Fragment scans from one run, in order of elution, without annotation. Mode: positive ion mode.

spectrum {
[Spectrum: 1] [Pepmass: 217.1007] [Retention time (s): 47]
95.046,8
95.083,8
101.055,9
105.034,15
112.044,6
113.078,8
127.041,7
133.977,7
139.098,7
153.048,3
155.071,4
158.049,8
169.056,7
171.062,9
177.094,6
178.998,6
179.051,7
187.002,5
196.998,8
199.061,6
201.947,7
211.017,5
215.009,13
215.021,13
217.100,100
}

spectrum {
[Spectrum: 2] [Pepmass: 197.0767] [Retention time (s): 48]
99.047,10
105.032,3
107.088,9
121.058,9
137.048,9
145.021,10
150.971,10
160.989,11
163.076,11
177.033,9
178.139,10
186.000,10
197.076,100
}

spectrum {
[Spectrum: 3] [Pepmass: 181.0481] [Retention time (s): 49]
108.972,3
159.963,13
163.074,10
176.977,11
177.986,9
181.046,100
}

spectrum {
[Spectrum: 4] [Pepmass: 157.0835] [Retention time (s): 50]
92.063,4
139.030,7
139.115,11
157.084,100
}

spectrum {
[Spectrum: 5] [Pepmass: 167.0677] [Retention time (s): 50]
84.960,4
105.039,11
109.103,11
110.034,11
118.936,10
123.087,12
138.053,10
143.960,10
143.988,8
149.089,6
161.982,12
162.004,10
167.065,100
}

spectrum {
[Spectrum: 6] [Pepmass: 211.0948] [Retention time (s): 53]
105.033,58
148.935,17
148.975,15
149.057,100
149.116,12
149.979,11
150.064,13
169.018,18
192.048,12
193.119,5
207.003,12
}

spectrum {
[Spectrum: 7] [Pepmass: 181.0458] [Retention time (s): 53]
109.101,12
159.978,6
181.046,100
}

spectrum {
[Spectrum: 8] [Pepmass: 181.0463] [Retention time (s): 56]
163.069,9
181.043,100
}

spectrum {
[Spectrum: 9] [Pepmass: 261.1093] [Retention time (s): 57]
93.071,9
106.025,10
132.100,10
143.116,14
151.039,14
183.055,10
189.049,6
200.155,6
202.079,13
209.121,9
224.091,3
233.838,4
261.105,100
}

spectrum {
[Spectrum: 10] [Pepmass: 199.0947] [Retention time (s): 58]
105.029,56
109.062,85
111.039,30
140.006,53
155.067,77
181.086,100
182.077,64
189.034,56
}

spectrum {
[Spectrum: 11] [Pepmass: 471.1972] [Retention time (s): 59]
158.092,5
233.072,5
261.113,16
269.141,4
336.973,5
337.105,100
338.075,7
338.108,17
339.135,4
341.079,5
}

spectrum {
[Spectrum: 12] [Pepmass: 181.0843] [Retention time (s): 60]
97.080,57
111.043,39
123.043,28
139.954,12
141.947,78
157.973,100
159.966,29
}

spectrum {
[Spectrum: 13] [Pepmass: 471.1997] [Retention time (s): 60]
157.083,6
163.054,4
167.073,6
233.050,4
233.079,6
235.079,5
241.024,8
242.010,5
261.107,21
263.097,5
267.154,5
273.073,5
289.049,6
329.107,7
337.040,13
337.071,29
337.106,100
337.188,8
338.110,33
339.079,4
340.099,4
425.297,5
437.131,5
469.082,5
}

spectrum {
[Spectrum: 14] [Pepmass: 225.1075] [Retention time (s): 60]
178.080,42
180.171,24
203.097,50
206.083,49
225.105,100
}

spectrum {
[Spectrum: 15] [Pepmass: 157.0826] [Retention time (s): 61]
97.059,13
110.067,5
139.069,3
141.031,6
146.959,4
157.082,100
}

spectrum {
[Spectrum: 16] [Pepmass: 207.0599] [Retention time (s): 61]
105.040,21
196.980,13
207.061,100
}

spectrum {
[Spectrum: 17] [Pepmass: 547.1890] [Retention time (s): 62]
206.988,4
233.078,15
337.020,8
337.105,100
338.107,27
365.128,5
365.146,4
}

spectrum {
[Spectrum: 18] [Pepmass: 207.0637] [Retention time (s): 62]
107.051,18
109.106,16
111.085,20
115.030,18
158.970,11
161.093,9
165.062,16
177.996,11
178.053,15
179.048,20
191.059,15
196.978,12
198.959,11
200.977,17
207.060,100
}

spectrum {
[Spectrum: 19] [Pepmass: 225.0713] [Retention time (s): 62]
94.033,64
105.034,17
129.059,89
159.968,88
161.063,79
179.067,80
199.041,89
206.085,85
206.169,100
207.110,91
209.159,95
220.035,30
223.004,59
}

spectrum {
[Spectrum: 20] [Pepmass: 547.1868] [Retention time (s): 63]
217.035,4
233.027,7
233.077,20
261.097,5
337.103,100
338.009,4
338.108,19
365.131,7
}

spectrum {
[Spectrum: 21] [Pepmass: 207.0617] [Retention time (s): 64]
147.068,14
171.056,15
172.100,14
172.919,4
207.064,100
}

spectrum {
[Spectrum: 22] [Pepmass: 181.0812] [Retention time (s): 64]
149.031,18
159.958,19
181.083,100
}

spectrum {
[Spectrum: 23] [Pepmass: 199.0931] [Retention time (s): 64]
99.040,13
113.083,22
135.077,6
139.074,14
141.141,19
158.958,8
163.080,17
181.090,19
181.165,23
183.068,13
199.093,100
}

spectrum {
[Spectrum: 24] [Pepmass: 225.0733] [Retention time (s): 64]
105.038,13
111.986,21
125.076,16
139.036,16
167.114,21
177.977,20
185.078,22
191.051,29
206.049,29
209.149,23
217.032,42
221.008,35
225.075,100
}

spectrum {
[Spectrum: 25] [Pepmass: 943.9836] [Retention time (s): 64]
225.059,8
283.026,6
283.160,10
319.240,7
339.106,7
339.213,6
388.990,3
430.918,6
578.277,6
630.147,4
646.224,6
658.048,3
693.777,7
699.089,5
721.965,3
812.091,7
869.010,5
943.994,100
}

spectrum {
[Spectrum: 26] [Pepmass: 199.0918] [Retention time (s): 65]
85.062,9
105.031,20
121.055,5
137.045,3
165.097,10
181.092,12
183.098,11
187.030,4
189.046,4
199.093,100
}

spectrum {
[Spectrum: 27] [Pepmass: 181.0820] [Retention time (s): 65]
111.032,14
159.963,15
163.071,7
165.091,7
181.085,100
}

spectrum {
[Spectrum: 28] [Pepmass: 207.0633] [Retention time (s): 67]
91.590,8
207.063,100
}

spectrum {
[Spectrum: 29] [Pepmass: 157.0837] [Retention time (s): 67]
111.044,12
139.075,3
154.956,9
157.082,100
}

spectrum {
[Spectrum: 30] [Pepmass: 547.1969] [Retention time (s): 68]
215.013,5
229.071,4
233.081,12
337.035,10
337.103,100
338.106,18
339.058,4
339.106,6
359.261,4
365.129,10
}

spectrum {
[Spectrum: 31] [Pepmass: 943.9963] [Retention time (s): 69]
209.085,9
280.957,6
309.057,5
337.105,10
381.045,5
383.141,11
414.941,7
429.018,7
453.931,5
566.815,6
615.045,9
628.370,4
662.346,9
684.959,7
733.905,5
749.812,4
769.971,5
789.977,6
901.992,5
908.794,3
930.732,3
943.990,100
}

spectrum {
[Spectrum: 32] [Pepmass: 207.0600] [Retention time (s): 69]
105.002,10
105.021,5
178.992,10
189.126,10
197.014,5
207.059,100
}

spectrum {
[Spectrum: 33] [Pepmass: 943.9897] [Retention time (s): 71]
109.050,8
181.944,5
265.034,9
309.084,7
339.220,7
424.479,8
445.047,9
550.909,6
602.935,5
618.544,9
654.940,9
710.947,3
895.161,10
896.979,4
898.381,3
902.024,4
903.246,2
903.785,2
943.997,100
}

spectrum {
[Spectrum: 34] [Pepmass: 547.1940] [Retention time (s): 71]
166.026,5
233.054,5
233.077,20
309.136,8
336.939,4
337.014,11
337.105,100
338.107,30
365.124,8
369.152,4
386.134,5
487.110,4
}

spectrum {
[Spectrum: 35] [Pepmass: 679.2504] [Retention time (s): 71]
337.104,53
338.104,13
365.042,7
365.072,8
365.134,100
366.132,17
}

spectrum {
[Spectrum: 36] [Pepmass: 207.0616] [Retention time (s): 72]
113.956,7
150.094,7
172.084,8
191.035,9
207.063,100
}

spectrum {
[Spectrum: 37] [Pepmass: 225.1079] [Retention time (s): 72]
158.003,8
163.184,4
167.002,9
184.946,14
193.086,12
205.010,11
206.085,10
209.125,8
212.989,12
216.083,3
221.037,9
225.111,100
}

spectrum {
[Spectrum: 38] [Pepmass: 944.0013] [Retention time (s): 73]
207.039,9
298.999,3
312.979,4
339.905,6
454.953,4
585.082,8
628.908,10
628.967,5
692.259,6
733.179,8
771.064,11
784.293,9
908.175,5
943.999,100
}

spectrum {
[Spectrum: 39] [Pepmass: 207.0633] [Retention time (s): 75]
105.035,12
129.076,13
147.041,16
178.036,12
180.106,10
197.009,13
207.061,100
}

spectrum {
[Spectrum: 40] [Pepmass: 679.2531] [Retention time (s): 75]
337.104,59
338.117,13
365.066,10
365.134,100
366.062,4
366.137,26
}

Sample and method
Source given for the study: environmental samples
Instrument: maXis
Study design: Soil swabs were collected near human cadavers placed outdoors at three facilities across four seasons to follow metabolite changes during decomposition. Blank swabs and solvent blanks were included.
Setting: temperate forest facility
Material: soil swab near human cadaver
Treatment: cadaver decomposition
Method: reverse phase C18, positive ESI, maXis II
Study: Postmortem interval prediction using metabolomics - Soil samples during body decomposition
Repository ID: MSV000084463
